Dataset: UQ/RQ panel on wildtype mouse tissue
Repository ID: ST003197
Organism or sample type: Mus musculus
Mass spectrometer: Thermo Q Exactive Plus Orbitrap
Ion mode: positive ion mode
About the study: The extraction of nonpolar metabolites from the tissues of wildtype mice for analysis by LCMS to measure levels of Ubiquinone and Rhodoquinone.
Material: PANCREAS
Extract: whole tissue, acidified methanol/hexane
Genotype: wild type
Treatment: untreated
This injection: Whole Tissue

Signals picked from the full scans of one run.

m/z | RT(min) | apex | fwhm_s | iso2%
615.576 | 9.70 | 8.3e4 | 28 | 10
786.500 | 9.70 | 9.6e4 | 0 | -
805.565 | 9.70 | 1.1e5 | 1 | -
610.628 | 9.70 | 6.7e4 | 1 | -
787.487 | 9.70 | 5.9e4 | 1 | -
832.587 | 9.71 | 1.6e5 | 1 | -
891.546 | 9.71 | 6.9e4 | 1 | -
864.496 | 9.71 | 6.1e4 | 1 | -
799.549 | 9.71 | 4.8e4 | 3 | -
738.508 | 9.71 | 6.3e5 | 5 | -
796.589 | 9.71 | 2.3e5 | 7 | -
778.574 | 9.71 | 1.9e5 | 6 | -
773.538 | 9.71 | 1.3e5 | 1 | -
776.556 | 9.71 | 1.1e5 | 6 | -
790.639 | 9.71 | 9.6e4 | 1 | -
857.409 | 9.71 | 7.0e4 | 1 | -
883.508 | 9.71 | 6.5e4 | 1 | -
881.500 | 9.71 | 6.5e4 | 1 | -
726.537 | 9.71 | 5.4e4 | 1 | -
925.518 | 9.71 | 5.4e4 | 1 | -
744.557 | 9.71 | 7.7e5 | 8 | -
752.560 | 9.71 | 6.8e5 | 6 | 28
770.572 | 9.71 | 5.7e5 | 7 | -
728.560 | 9.71 | 4.3e5 | 8 | 29
702.544 | 9.71 | 3.8e5 | 9 | -
834.605 | 9.71 | 3.8e5 | 11 | -
812.620 | 9.71 | 2.8e5 | 4 | -
769.560 | 9.71 | 2.1e5 | 7 | -
816.662 | 9.71 | 1.8e5 | 8 | -
714.509 | 9.71 | 1.7e5 | 8 | -
861.484 | 9.71 | 1.4e5 | 4 | -
887.506 | 9.71 | 1.3e5 | 3 | -
794.574 | 9.71 | 1.1e5 | 7 | -
899.499 | 9.71 | 9.0e4 | 5 | -
923.504 | 9.71 | 8.4e4 | 5 | -
827.469 | 9.71 | 7.0e4 | 4 | -
814.645 | 9.71 | 6.7e4 | 5 | -
757.568 | 9.71 | 6.7e4 | 2 | -
849.459 | 9.71 | 6.2e4 | 1 | -
842.672 | 9.71 | 6.1e4 | 1 | -
